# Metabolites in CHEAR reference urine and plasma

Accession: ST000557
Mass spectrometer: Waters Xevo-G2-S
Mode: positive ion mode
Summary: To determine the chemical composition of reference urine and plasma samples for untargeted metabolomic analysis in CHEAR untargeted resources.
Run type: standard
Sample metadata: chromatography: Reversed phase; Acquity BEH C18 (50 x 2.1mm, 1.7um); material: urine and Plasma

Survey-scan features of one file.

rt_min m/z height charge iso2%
2.61 113.964 4.4e3 - -
2.61 139.962 2.9e3 - -
2.61 90.008 2.2e3 - -
2.61 97.969 1.4e3 - -
2.61 405.824 1.2e3 - -
2.61 157.001 9.7e2 - -
2.61 174.087 8.5e2 - -
2.61 407.825 7.8e2 - -
2.63 109.022 6.8e3 - -
2.63 334.870 3.2e3 - -
2.63 199.973 1.6e3 - -
2.63 185.962 1.6e3 - -
2.63 201.994 1.3e3 - -
2.63 99.011 1.1e3 - -
2.63 124.081 8.2e2 - -
2.63 96.966 7.9e2 - -
2.65 137.987 5.0e4 1 -
2.65 287.888 2.7e4 1 -
2.65 185.000 3.5e3 - -
2.65 143.976 3.3e3 - -
2.65 132.534 1.7e3 - -
2.65 328.911 1.1e3 - -
2.65 433.824 9.9e2 - -
2.65 99.015 8.2e2 - -
2.66 110.521 1.4e4 - -
2.66 98.512 6.1e3 - -
2.66 285.893 3.5e3 - -
2.66 96.961 1.4e3 - -
2.66 160.964 9.6e2 - -
2.66 193.932 9.2e2 - -
2.66 186.960 8.3e2 - -
2.68 140.992 2.5e3 - -
2.68 234.961 1.9e3 - -
2.68 74.096 1.3e3 - -
2.68 610.632 9.5e2 - -
2.68 304.887 9.1e2 - -
2.68 109.526 8.1e2 - -
2.68 439.781 8.0e2 - -
2.70 223.985 8.5e2 - -
2.70 179.017 7.9e2 - -
2.70 470.777 7.9e2 - -
2.72 279.858 2.4e3 - -
2.73 318.886 2.5e3 - -
2.75 310.857 1.8e3 - -
2.75 610.623 1.6e3 - -
2.75 320.886 1.1e3 - -
2.75 213.984 7.9e2 - -
2.77 172.956 5.6e4 1 35
2.77 277.860 5.4e3 - -
2.77 176.952 2.2e3 - -
2.77 133.927 1.1e3 - -
2.77 328.229 9.3e2 - -
2.78 308.858 2.5e3 - -
2.78 310.853 2.1e3 - -
2.78 279.081 1.6e3 - -
2.78 298.825 8.3e2 - -
2.80 131.930 3.1e3 - -
2.80 312.854 8.9e2 - -
2.80 300.823 8.0e2 - -
2.82 102.033 2.2e3 - -
2.82 537.540 1.7e3 - -
2.82 610.640 9.0e2 - -
2.84 582.597 1.3e3 - -
2.84 191.962 1.1e3 - -
2.86 279.853 1.4e3 - -
2.87 170.961 3.3e3 - -
2.87 124.086 2.8e3 - -
2.87 118.122 1.0e3 - -
2.89 610.616 1.3e3 - -
2.89 98.980 8.1e2 - -
2.91 185.966 7.8e2 - -
2.92 186.980 9.2e2 - -
2.94 556.273 1.0e3 - -
2.94 131.539 1.0e3 - -
2.96 171.151 1.4e3 - -
2.96 185.005 9.8e2 - -
2.97 223.989 1.4e3 - -
2.97 140.996 1.2e3 - -
2.97 182.960 1.2e3 - -
2.99 334.869 2.5e3 - -
2.99 139.002 1.2e3 - -
2.99 175.954 1.0e3 - -
2.99 339.858 8.1e2 - -
3.01 184.995 2.0e3 - -
3.01 108.068 1.1e3 - -
3.01 537.523 1.1e3 - -
3.02 239.934 1.3e3 - -
3.04 429.404 3.2e3 1 -
3.04 448.354 1.2e3 - -
3.06 118.086 6.6e3 - -
3.06 582.592 2.3e3 - -
3.06 384.346 1.9e3 1 -
3.06 328.228 1.1e3 - -
3.08 280.095 1.0e3 - -
3.08 372.252 8.9e2 - -
3.08 556.280 8.6e2 - -
3.09 138.054 1.6e3 - -
3.11 610.626 1.5e3 - -
3.13 102.034 2.0e3 - -
3.13 241.882 1.1e3 - -
